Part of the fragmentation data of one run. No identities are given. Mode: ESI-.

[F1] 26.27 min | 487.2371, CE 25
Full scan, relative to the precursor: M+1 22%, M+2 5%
# Large
202.0788
# Small
202.0435 / 202.1012 / 202.1077 / 487.2383

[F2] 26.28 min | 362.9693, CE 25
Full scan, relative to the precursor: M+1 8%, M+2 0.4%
# Large
118.9924 / 168.9893 / 202.0788 / 318.9798
# Small
202.1012 / 202.1075 / 202.8880 / 319.0017 / 319.9839

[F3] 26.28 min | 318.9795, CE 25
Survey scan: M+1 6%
# Large
118.9923 / 168.9893 / 202.0788 / 318.9797
# Small
169.9927 / 202.1006 / 202.1077 / 202.1199 / 202.8878

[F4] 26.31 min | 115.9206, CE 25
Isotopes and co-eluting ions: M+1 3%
# Large
99.9255 / 115.9204
# Small
79.0734 / 113.9545

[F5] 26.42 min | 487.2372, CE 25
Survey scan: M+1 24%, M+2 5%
# Large
202.0788
# Small
202.0500 / 202.1012 / 202.1074 / 202.1136 / 202.8872

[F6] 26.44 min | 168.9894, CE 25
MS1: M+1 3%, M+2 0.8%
# Large
168.9893
# Small
57.0821 / 99.9235 / 104.1089 / 135.0820 / 160.8277

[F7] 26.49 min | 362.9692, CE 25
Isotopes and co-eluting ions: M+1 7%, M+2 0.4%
# Large
168.9893 / 202.0788 / 318.9797
# Small
118.9924 / 202.1010 / 202.1080 / 202.1127 / 202.8876 / 319.9828

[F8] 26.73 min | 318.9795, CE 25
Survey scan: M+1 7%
# Large
118.9923 / 168.9893 / 202.0788 / 318.9798
# Small
202.1011 / 202.1081

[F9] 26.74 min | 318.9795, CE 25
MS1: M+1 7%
# Large
118.9923 / 168.9893 / 202.0788 / 318.9797
# Small
150.9363 / 169.9927 / 202.0434 / 202.1012 / 202.1075

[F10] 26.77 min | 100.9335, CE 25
# Large
100.9333
# Small
94.1045

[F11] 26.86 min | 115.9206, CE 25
# Large
99.9255 / 115.9204
# Small
97.9309

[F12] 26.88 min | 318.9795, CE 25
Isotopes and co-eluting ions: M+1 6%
# Large
118.9923 / 168.9893 / 202.0788 / 318.9798
# Small
202.1011 / 202.1079 / 202.1135

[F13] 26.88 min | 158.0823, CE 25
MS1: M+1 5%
# Large
76.1885 / 77.8530 / 82.3065 / 106.5752 / 158.0822

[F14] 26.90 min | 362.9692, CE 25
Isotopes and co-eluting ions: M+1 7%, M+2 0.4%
# Large
118.9924 / 168.9893 / 202.0788 / 318.9796
# Small
202.0500 / 202.1009 / 202.8878

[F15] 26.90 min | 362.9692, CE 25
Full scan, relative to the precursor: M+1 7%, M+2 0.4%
# Large
168.9893 / 202.0788 / 318.9801
# Small
118.9923 / 201.0709 / 202.0500 / 202.1012 / 202.1144 / 202.8878 / 319.9837

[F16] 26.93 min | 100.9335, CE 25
# Large
100.9333
# Small
73.9687 / 83.9305

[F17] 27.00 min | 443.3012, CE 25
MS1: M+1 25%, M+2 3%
# Large
202.0788
# Small
202.0318 / 202.0434 / 202.1010 / 202.1079 / 202.8873

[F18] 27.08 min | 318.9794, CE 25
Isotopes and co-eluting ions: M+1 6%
# Large
118.9923 / 168.9893 / 202.0788 / 318.9798
# Small
202.1008 / 202.1075 / 202.1136

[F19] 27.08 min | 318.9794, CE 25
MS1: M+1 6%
# Large
118.9923 / 168.9893 / 202.0788 / 318.9797
# Small
169.9928 / 202.0323 / 202.1009 / 202.1081 / 202.1134 / 202.8880

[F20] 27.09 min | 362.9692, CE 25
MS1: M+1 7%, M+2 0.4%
# Large
168.9894 / 202.0788 / 318.9795
# Small
118.9924 / 202.0317 / 202.0434 / 202.1012 / 202.1074 / 319.9826

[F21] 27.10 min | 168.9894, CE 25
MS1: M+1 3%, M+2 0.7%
# Large
168.9893
# Small
51.9850 / 52.5348 / 53.0072 / 66.8135 / 75.7918 / 104.5400 / 109.2433 / 115.7691 / 122.2558 / 133.3127 / 156.5748

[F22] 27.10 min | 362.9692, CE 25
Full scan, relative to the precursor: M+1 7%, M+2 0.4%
# Large
168.9893 / 202.0788 / 318.9797
# Small
118.9924 / 202.0496 / 202.0959 / 202.1008 / 202.1075 / 202.1140 / 202.1197 / 319.9831

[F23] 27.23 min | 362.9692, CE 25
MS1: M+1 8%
# Large
168.9893 / 202.0788 / 318.9798
# Small
118.9923 / 202.1012 / 202.1077

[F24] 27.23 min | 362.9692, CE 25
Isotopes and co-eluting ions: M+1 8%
# Large
168.9893 / 202.0788 / 318.9797
# Small
118.9923 / 150.9395 / 169.9927 / 202.1011 / 202.1075 / 202.1196 / 319.9830

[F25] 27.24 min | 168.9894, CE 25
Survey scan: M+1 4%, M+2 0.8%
# Large
168.9893
# Small
51.0289 / 53.9691 / 74.1069

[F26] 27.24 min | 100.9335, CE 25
# Large
100.9333
# Small
61.5227 / 62.7971 / 78.7993 / 83.9306

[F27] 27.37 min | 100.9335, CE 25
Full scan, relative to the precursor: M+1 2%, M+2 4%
# Large
100.9333
# Small
59.6332 / 70.6715 / 71.2583 / 72.6274 / 79.7494 / 81.7299 / 83.7755 / 83.9306 / 86.5161

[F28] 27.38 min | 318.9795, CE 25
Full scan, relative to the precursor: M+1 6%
# Large
118.9923 / 168.9893 / 202.0788 / 318.9798
# Small
202.0433 / 202.1011 / 202.1074

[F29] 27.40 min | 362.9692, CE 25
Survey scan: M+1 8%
# Large
118.9924 / 168.9894 / 202.0788 / 318.9796
# Small
169.9929 / 202.0435 / 202.1012 / 202.1073 / 202.8874 / 319.9836

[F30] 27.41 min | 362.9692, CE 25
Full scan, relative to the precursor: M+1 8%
# Large
168.9893 / 202.0788 / 318.9797
# Small
118.9923 / 201.0706 / 202.1012 / 202.1073 / 202.8885 / 319.9831

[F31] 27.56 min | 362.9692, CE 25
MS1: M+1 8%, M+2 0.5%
# Large
168.9893 / 202.0788 / 318.9798
# Small
118.9924 / 202.1012 / 202.1075 / 202.1137

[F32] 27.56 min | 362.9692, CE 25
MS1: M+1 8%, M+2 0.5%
# Large
168.9893 / 202.0788 / 318.9797
# Small
118.9924 / 202.0500 / 202.1010 / 202.1076 / 202.1138

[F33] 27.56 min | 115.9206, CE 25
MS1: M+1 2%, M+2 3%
# Large
99.9255 / 115.9204
# Small
52.0651 / 55.0853 / 57.0156 / 74.8836 / 97.9312

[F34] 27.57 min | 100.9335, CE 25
# Large
100.9332
# Small
78.9848 / 83.9306

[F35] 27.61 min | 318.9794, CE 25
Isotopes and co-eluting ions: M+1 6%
# Large
118.9923 / 168.9893 / 202.0788 / 318.9797
# Small
169.9927 / 202.1010 / 202.1075 / 202.8882

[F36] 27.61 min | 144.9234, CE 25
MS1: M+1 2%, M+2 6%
# Large
100.9333
# Small
58.2726 / 66.2844 / 93.0208

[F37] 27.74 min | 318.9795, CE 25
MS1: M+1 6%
# Large
118.9924 / 168.9894 / 202.0788 / 318.9796
# Small
202.0504 / 202.1011 / 202.1143 / 202.8874

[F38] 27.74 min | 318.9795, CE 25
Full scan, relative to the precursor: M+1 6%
# Large
118.9923 / 168.9893 / 202.0788 / 318.9798
# Small
169.9925 / 202.1012 / 202.1074 / 202.1137 / 202.8858

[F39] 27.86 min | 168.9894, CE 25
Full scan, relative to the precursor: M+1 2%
# Large
168.9893
# Small
51.8927 / 56.4512 / 73.6108 / 79.5541 / 113.7577

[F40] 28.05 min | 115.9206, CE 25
# Large
99.9255 / 115.9204
# Small
73.0969 / 82.0501

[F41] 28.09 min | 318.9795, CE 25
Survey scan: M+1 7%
# Large
118.9923 / 168.9893 / 202.0788 / 318.9798
# Small
202.0959 / 202.1004 / 202.1080

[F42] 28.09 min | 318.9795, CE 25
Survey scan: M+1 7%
# Large
118.9924 / 168.9894 / 202.0788 / 318.9796
# Small
150.9398 / 169.9927 / 202.0433 / 202.1011 / 202.1080

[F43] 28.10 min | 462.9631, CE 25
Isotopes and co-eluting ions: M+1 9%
# Large
202.0788
# Small
168.9893 / 202.0387 / 202.0432 / 202.0505 / 202.1012 / 202.1077 / 202.8880 / 218.9863

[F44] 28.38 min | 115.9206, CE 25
# Large
99.9255 / 115.9204
# Small
63.0910 / 75.3733

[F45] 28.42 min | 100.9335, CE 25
# Large
100.9333
# Small
52.0986 / 59.2262 / 83.9307 / 96.3837

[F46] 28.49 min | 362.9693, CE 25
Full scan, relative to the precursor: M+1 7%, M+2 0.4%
# Large
118.9923 / 168.9893 / 202.0788 / 318.9797
# Small
202.0444 / 202.0497 / 202.1010 / 202.1076 / 202.8868 / 319.9831

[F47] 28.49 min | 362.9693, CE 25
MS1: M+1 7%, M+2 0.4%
# Large
168.9893 / 202.0788 / 318.9797
# Small
118.9923 / 202.1010 / 202.1074 / 202.8892 / 319.9824

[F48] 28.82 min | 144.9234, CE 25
# Large
100.9333
# Small
72.5395 / 80.6984 / 89.9272 / 99.7604 / 106.7828 / 109.4991

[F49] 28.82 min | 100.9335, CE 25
# Large
100.9333
# Small
75.0783 / 83.9305

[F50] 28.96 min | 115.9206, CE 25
# Large
99.9255 / 115.9204
# Small
103.9753

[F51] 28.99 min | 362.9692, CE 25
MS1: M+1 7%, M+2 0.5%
# Large
118.9924 / 168.9894 / 202.0788 / 318.9796
# Small
201.0708 / 202.0445 / 202.0502 / 202.1011 / 202.1074 / 202.8876

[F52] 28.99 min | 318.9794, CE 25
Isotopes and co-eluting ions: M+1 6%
# Large
118.9923 / 168.9893 / 202.0788 / 318.9797
# Small
202.1010 / 202.1074 / 202.1141 / 202.8880

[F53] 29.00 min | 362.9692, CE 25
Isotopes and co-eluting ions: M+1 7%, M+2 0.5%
# Large
168.9893 / 202.0788 / 318.9798
# Small
118.9924 / 202.1010 / 202.1075 / 202.8900 / 319.9827

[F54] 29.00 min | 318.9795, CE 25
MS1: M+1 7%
# Large
118.9923 / 168.9893 / 202.0788 / 318.9798
# Small
169.9927 / 202.1012 / 202.1075 / 202.1136

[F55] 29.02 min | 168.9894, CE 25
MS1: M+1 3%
# Large
168.9893
# Small
74.5215 / 87.8508 / 114.9043 / 116.0330 / 128.7287 / 144.7471 / 146.2643 / 162.4733

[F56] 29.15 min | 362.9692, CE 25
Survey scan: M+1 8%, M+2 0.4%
# Large
168.9893 / 202.0788 / 318.9801
# Small
118.9923 / 202.0436 / 202.0501 / 202.1011 / 202.1076 / 202.1201 / 202.8880

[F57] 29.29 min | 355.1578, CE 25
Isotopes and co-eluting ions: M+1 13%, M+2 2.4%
# Large
116.9283 / 202.0788 / 355.1581
# Small
84.9384 / 99.9255 / 100.9333 / 117.9286 / 202.1010 / 202.1075 / 202.1200 / 293.1579 / 311.1685

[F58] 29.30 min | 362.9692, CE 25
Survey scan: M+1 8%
# Large
118.9923 / 168.9893 / 202.0788 / 318.9798
# Small
169.9929 / 202.1011 / 202.1074 / 319.9829

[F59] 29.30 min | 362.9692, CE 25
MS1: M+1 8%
# Large
168.9893 / 202.0788 / 318.9799
# Small
118.9923 / 202.0501 / 202.1011 / 202.1074 / 319.9826

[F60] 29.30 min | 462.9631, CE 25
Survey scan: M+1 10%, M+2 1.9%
# Large
202.0788
# Small
202.1010 / 202.1075

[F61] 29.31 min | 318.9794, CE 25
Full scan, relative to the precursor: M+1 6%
# Large
118.9923 / 168.9893 / 202.0788 / 318.9798
# Small
202.1012 / 202.1075

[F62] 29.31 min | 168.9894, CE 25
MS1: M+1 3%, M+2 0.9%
# Large
150.9355 / 150.9417 / 168.9893
# Small
52.9783 / 55.0130 / 124.8958 / 146.8611

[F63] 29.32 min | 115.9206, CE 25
# Large
99.9255 / 115.9204
# Small
67.0760 / 97.9312

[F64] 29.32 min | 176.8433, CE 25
# Large
52.6288 / 59.4227 / 63.8591 / 80.2404 / 81.8156 / 84.8157 / 90.4269 / 94.6962 / 96.4775 / 124.7930 / 150.9379 / 155.5496 / 173.5492 / 176.8432

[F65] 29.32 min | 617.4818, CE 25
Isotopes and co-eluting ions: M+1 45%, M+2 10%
# Large
202.0788
# Small
202.0369 / 202.0498 / 202.1012 / 202.1146 / 202.8871 / 363.1847

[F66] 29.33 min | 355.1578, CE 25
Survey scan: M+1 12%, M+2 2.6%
# Large
116.9283 / 202.0788 / 355.1581
# Small
84.9383 / 99.9255 / 100.9333 / 117.9285 / 150.9386 / 202.1012 / 202.1074 / 202.1146 / 293.1579 / 311.1686 / 312.1708

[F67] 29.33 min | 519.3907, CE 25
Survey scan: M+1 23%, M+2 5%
# Large
202.0788
# Small
202.0497 / 202.1013 / 202.1142 / 202.8874

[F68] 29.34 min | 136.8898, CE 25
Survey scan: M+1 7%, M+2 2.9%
# Large
136.8915
# Small
60.2469 / 65.9284 / 72.8100 / 74.5252 / 74.7484

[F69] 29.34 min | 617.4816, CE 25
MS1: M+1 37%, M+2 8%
# Large
202.0788
# Small
202.1012 / 202.1141 / 202.8882 / 363.1851 / 364.1876

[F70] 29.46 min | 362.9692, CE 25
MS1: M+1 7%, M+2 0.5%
# Large
118.9924 / 168.9893 / 202.0788 / 318.9797
# Small
169.9926 / 202.0388 / 202.0502 / 202.1008 / 202.1078 / 202.1136 / 202.8876 / 319.0016 / 319.9832

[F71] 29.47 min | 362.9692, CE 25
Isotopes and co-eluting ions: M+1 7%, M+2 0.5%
# Large
118.9923 / 168.9893 / 202.0788 / 318.9799
# Small
150.9385 / 202.1011 / 202.1077

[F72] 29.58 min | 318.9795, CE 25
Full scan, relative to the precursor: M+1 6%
# Large
118.9923 / 168.9893 / 202.0788 / 318.9797
# Small
169.9925 / 202.0497 / 202.1011 / 202.1074 / 202.1140

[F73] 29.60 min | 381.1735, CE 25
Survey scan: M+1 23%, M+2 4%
# Large
202.0788 / 381.1743
# Small
116.9281 / 201.0713 / 202.1013 / 202.1074 / 202.8882

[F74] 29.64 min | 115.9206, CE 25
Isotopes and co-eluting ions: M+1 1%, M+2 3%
# Large
99.9255 / 115.9204
# Small
58.3535 / 63.8844 / 65.3352 / 89.7475 / 111.2856

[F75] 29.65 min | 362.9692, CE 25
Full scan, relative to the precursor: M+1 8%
# Large
118.9923 / 168.9893 / 202.0788 / 318.9797
# Small
169.9928 / 202.0445 / 202.0495 / 202.1011 / 202.1073 / 202.1141 / 318.9578 / 319.0014 / 319.9830

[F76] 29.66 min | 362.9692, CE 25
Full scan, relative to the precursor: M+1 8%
# Large
118.9923 / 168.9893 / 202.0788 / 318.9796
# Small
202.0497 / 202.1010 / 202.1075 / 319.9832

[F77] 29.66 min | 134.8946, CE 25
# Large
134.8945
# Small
55.9647 / 77.0587 / 99.9255 / 116.9204

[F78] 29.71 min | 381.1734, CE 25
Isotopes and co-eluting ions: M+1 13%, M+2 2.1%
# Large
202.0788
# Small
100.9332 / 116.9283 / 201.0712 / 202.0446 / 202.0497 / 202.1012 / 202.8876 / 381.1741

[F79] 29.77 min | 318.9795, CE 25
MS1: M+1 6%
# Large
118.9923 / 168.9893 / 202.0788 / 318.9798
# Small
169.9926 / 202.1008 / 202.1079

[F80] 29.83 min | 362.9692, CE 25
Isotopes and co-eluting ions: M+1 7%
# Large
168.9893 / 202.0788 / 318.9798
# Small
118.9923 / 202.0960 / 202.1006 / 202.1077 / 319.9830

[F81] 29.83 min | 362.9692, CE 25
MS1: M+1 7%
# Large
118.9923 / 168.9893 / 202.0788 / 318.9798
# Small
169.9925 / 202.1011 / 202.1075 / 319.9831

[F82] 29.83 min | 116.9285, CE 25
# Large
99.9255 / 116.9282
# Small
52.0481 / 73.0290 / 95.1007 / 96.0775 / 100.9256

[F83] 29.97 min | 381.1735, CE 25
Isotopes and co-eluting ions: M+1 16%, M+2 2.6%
# Large
202.0788
# Small
116.9283 / 201.0712 / 202.0500 / 202.1012 / 202.1137 / 381.1745

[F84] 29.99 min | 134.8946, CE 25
# Large
134.8944
# Small
65.3615 / 80.6995 / 82.1434 / 82.4002 / 96.2032 / 99.9255 / 124.8022

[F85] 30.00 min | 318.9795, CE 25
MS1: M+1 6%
# Large
118.9923 / 168.9893 / 202.0788 / 318.9797
# Small
202.1012

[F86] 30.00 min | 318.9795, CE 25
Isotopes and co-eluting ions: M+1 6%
# Large
118.9923 / 168.9893 / 202.0788 / 318.9798
# Small
169.9927 / 202.0433 / 202.1010 / 202.1076 / 202.8860

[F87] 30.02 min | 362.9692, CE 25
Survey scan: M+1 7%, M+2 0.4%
# Large
118.9923 / 168.9893 / 202.0788 / 318.9797
# Small
202.0257 / 202.0960 / 202.1009 / 202.1074 / 202.1139 / 202.8895 / 319.9831

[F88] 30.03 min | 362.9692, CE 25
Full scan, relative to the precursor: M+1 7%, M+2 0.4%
# Large
118.9924 / 168.9893 / 202.0788 / 318.9797
# Small
169.9925 / 202.0385 / 202.1011 / 202.1074 / 202.1137 / 202.8881 / 318.9575 / 319.9833

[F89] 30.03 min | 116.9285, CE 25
# Large
73.0290 / 99.9255 / 116.9282
# Small
56.0870 / 79.0812 / 100.9257

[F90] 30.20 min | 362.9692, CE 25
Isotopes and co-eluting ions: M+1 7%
# Large
118.9923 / 168.9893 / 202.0788 / 318.9797
# Small
201.0704 / 202.1009 / 202.1074 / 202.1139 / 202.8876 / 319.9840

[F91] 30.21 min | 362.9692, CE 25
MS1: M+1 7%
# Large
118.9923 / 168.9893 / 202.0788 / 318.9798
# Small
202.1009 / 202.1074 / 202.1142 / 202.8864 / 319.9829

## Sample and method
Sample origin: Homo sapiens
Instrument: Thermo Fisher Scientific Orbitrap Fusion
Preparation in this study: Milk and stool extracted with ice-cold methanol (stool in methanol:water 1:1, bead-beaten), diluted 1:10; reversed-phase Luna C18 LC, Orbitrap Fusion, positive and negative mode, 120,000 resolution.
Sample: material: infant stool; clinical group: maternal vitamin D sufficient (25-D >45 ng/mL); extract: methanol; chromatography: Reversed phase; Phenomenex Luna C18 (100 mm x 1 mm, 3-micron, 100 angstrom Pore); vitamin d status: High
Dataset: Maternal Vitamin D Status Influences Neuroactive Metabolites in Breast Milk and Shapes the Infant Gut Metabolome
